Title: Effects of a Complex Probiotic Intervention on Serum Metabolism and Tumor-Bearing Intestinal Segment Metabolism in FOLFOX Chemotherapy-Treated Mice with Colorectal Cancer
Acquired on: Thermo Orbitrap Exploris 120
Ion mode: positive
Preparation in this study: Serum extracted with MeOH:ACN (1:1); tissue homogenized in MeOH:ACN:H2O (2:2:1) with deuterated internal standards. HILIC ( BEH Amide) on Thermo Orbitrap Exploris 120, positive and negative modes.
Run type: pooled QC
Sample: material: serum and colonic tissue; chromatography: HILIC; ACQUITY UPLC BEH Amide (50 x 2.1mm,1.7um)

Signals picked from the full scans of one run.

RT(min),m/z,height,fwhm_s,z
2.09,316.309,1.6e6,2,2
2.09,409.199,7.3e5,3,-
2.09,335.222,5.9e5,7,1
2.09,716.435,5.7e5,10,2
2.09,174.038,4.3e5,3,-
2.09,694.924,4.1e5,13,2
2.09,317.211,4.0e5,7,-
2.09,190.012,3.7e5,3,-
2.09,457.204,3.7e5,3,-
2.09,146.092,3.4e5,6,-
2.09,699.358,3.3e5,4,-
2.09,373.274,3.3e5,3,-
2.09,345.177,3.2e5,6,-
2.09,355.263,3.2e5,3,-
2.09,677.376,3.2e5,4,-
2.09,316.042,2.8e5,13,-
2.09,367.159,2.7e5,7,-
2.09,834.607,2.6e5,3,-
2.09,125.071,2.3e5,21,-
2.10,512.335,2.4e6,3,1
2.10,293.059,2.1e6,3,1
2.10,342.239,8.8e5,5,1
2.10,298.114,5.7e5,4,-
2.10,331.015,5.4e5,3,-
2.10,315.041,4.4e5,3,-
2.10,306.146,3.7e5,3,-
2.10,166.073,3.3e5,4,-
2.10,370.259,2.8e5,4,-
2.10,532.229,2.6e5,4,-
2.11,113.071,4.0e5,22,-
2.11,112.058,3.2e5,11,-
2.11,164.082,2.4e5,20,-
2.13,127.098,3.3e6,3,-
2.13,163.050,1.3e6,28,-
2.13,107.049,7.7e5,20,-
2.13,97.040,5.1e5,15,-
2.13,129.066,5.1e5,20,-
2.13,268.104,4.6e5,9,-
2.13,113.046,4.6e5,9,-
2.13,362.207,4.0e5,4,-
2.13,123.941,3.5e5,9,-
2.13,216.113,3.4e5,4,-
2.13,381.311,3.4e5,3,-
2.13,139.915,3.0e5,9,-
2.13,306.060,2.7e5,3,-
2.13,123.055,2.3e5,19,-
2.14,165.066,9.7e5,28,-
2.14,107.967,5.1e5,18,-
2.14,149.071,3.3e5,29,-
2.15,379.296,1.5e6,3,-
2.15,291.097,1.3e6,4,1
2.15,274.274,1.2e6,11,1
2.15,191.048,1.0e6,3,-
2.15,171.149,9.6e5,75,-
2.15,275.124,4.5e5,3,-
2.15,346.259,3.8e5,3,-
2.15,87.055,3.8e5,20,-
2.15,88.076,3.5e5,13,-
2.15,340.137,3.1e5,3,-
2.15,158.154,2.7e5,21,-
2.15,302.196,2.5e5,3,-
2.16,345.144,9.0e5,3,1
2.16,152.070,6.3e5,5,-
2.16,230.138,5.7e5,12,-
2.16,200.128,5.5e5,11,-
2.16,272.185,5.4e5,5,-
2.16,456.332,4.4e5,5,-
2.16,316.212,3.4e5,3,-
2.16,302.171,3.3e5,3,-
2.16,275.160,2.4e5,3,-
2.17,237.123,1.3e6,4,1
2.17,330.227,9.2e5,3,1
2.17,738.448,5.5e5,9,2
2.17,148.039,5.2e5,18,-
2.17,360.228,3.8e5,3,-
2.17,126.102,3.3e5,20,-
2.17,460.363,2.7e5,4,-
2.17,111.092,2.4e5,30,-
2.17,542.337,2.3e5,5,3
2.18,512.174,2.8e6,5,1
2.18,526.387,8.8e5,3,-
2.18,534.155,6.3e5,5,1
2.18,277.154,6.2e5,5,-
2.18,329.182,5.8e5,9,-
2.18,326.083,5.6e5,3,-
2.18,120.080,5.5e5,5,-
2.18,342.061,4.1e5,3,-
2.18,101.107,4.1e5,18,-
2.18,531.186,3.4e5,3,-
2.18,543.350,3.4e5,3,-
2.18,458.349,2.9e5,4,-
2.18,591.153,2.8e5,3,-
2.18,527.661,2.6e5,5,3
2.18,310.069,2.6e5,9,-
2.19,524.371,2.2e6,3,1
2.19,202.097,1.7e6,3,-
2.19,150.077,1.5e6,4,-
2.19,525.134,1.3e6,3,1
2.19,185.071,1.2e6,3,-
2.19,357.152,8.6e5,5,-
2.19,367.026,7.7e5,5,-
2.19,760.462,5.7e5,7,2
2.19,782.474,5.6e5,5,2
2.19,245.090,4.0e5,3,-
2.19,804.487,3.9e5,5,2
2.19,318.202,3.9e5,5,-
2.19,400.269,2.9e5,3,-
2.19,113.048,2.8e5,4,-
2.20,83.060,2.5e6,30,1
2.20,582.413,8.4e5,3,-
2.20,402.285,6.3e5,3,1
2.20,144.065,5.6e5,7,-
2.20,351.052,5.5e5,5,-
2.20,512.372,4.5e5,3,-
2.22,144.138,1.2e6,18,1
2.22,190.144,1.1e6,3,-
2.22,176.139,9.7e5,21,-
2.22,141.138,6.5e5,27,-
2.22,180.102,6.0e5,4,-
2.22,510.356,4.7e5,3,-
2.22,113.107,3.9e5,6,-
2.22,324.084,3.3e5,7,-
2.22,81.045,3.0e5,23,-
2.22,87.092,2.7e5,12,-
2.22,348.066,2.4e5,5,-
2.23,88.087,2.5e6,3,-
2.23,102.066,1.8e6,11,-
2.23,498.355,1.7e6,3,1
2.23,141.113,9.4e5,13,-
2.23,556.397,7.7e5,3,-
2.23,122.081,7.3e5,31,-
2.23,173.139,4.6e5,9,-
2.24,102.091,3.2e6,12,1
2.24,84.081,2.1e6,22,1
2.24,258.170,1.2e6,5,1
2.24,346.259,8.2e5,3,-
2.24,221.095,7.3e5,4,-
2.24,248.103,6.9e5,3,-
2.24,97.076,6.3e5,39,-
2.24,344.243,4.2e5,5,-
2.24,328.212,4.0e5,4,-
2.24,482.325,4.0e5,3,-
2.24,142.086,3.0e5,16,-
2.24,155.118,2.9e5,30,-
2.24,332.182,2.5e5,6,-
2.25,190.086,7.3e5,2,-
2.25,207.113,6.8e5,3,1
2.25,396.176,3.1e5,5,-
2.25,137.059,3.0e5,16,-
2.25,428.301,2.8e5,4,-
2.26,129.102,1.2e6,7,-
2.26,99.055,6.5e5,26,-
2.26,187.048,3.0e5,13,-
2.26,415.303,2.8e5,4,-
2.26,154.061,2.4e5,3,-
2.27,251.106,1.6e6,5,1
2.27,140.118,8.0e5,17,-
2.28,318.227,1.1e6,3,-
2.28,126.066,8.6e5,4,-
2.28,118.122,3.5e5,3,-
2.29,258.108,3.6e6,4,1
2.29,204.087,1.2e6,7,1
2.29,70.065,1.1e6,4,-
2.29,112.087,1.0e6,3,-
2.29,222.097,6.3e5,8,-
2.29,112.062,5.2e5,22,-
2.29,362.185,4.7e5,3,-
2.29,170.129,3.4e5,5,-
2.29,186.076,3.2e5,9,-
2.31,260.053,2.3e6,6,1
2.31,182.027,1.1e6,3,-
2.31,574.314,6.4e5,3,1
2.31,336.203,5.1e5,3,-
2.31,280.154,5.0e5,3,-
2.31,139.098,4.5e5,5,-
2.32,332.243,1.7e6,3,-
2.32,176.082,9.0e5,8,-
2.32,328.223,8.0e5,6,1
2.32,334.180,6.4e5,3,-
2.32,592.265,5.5e5,3,-
2.32,572.298,5.0e5,4,1
2.32,304.087,3.7e5,6,-
2.32,211.039,3.7e5,3,-
2.32,176.029,3.1e5,4,-
2.32,608.238,3.0e5,3,-
2.33,253.118,2.7e6,3,1
2.33,229.155,2.6e6,8,1
2.33,546.283,2.1e6,3,1
2.33,159.055,9.1e5,7,-
2.33,568.265,3.4e5,3,-
2.33,320.065,3.3e5,5,-
2.34,524.298,3.5e6,3,1
2.34,268.152,1.0e6,5,-
2.34,482.288,5.3e5,3,-
2.34,284.126,4.5e5,4,-
2.34,203.085,4.2e5,3,-
2.34,85.028,4.1e5,5,-
2.34,662.330,3.8e5,3,-
2.34,373.281,3.3e5,5,-
2.34,311.119,3.1e5,3,-
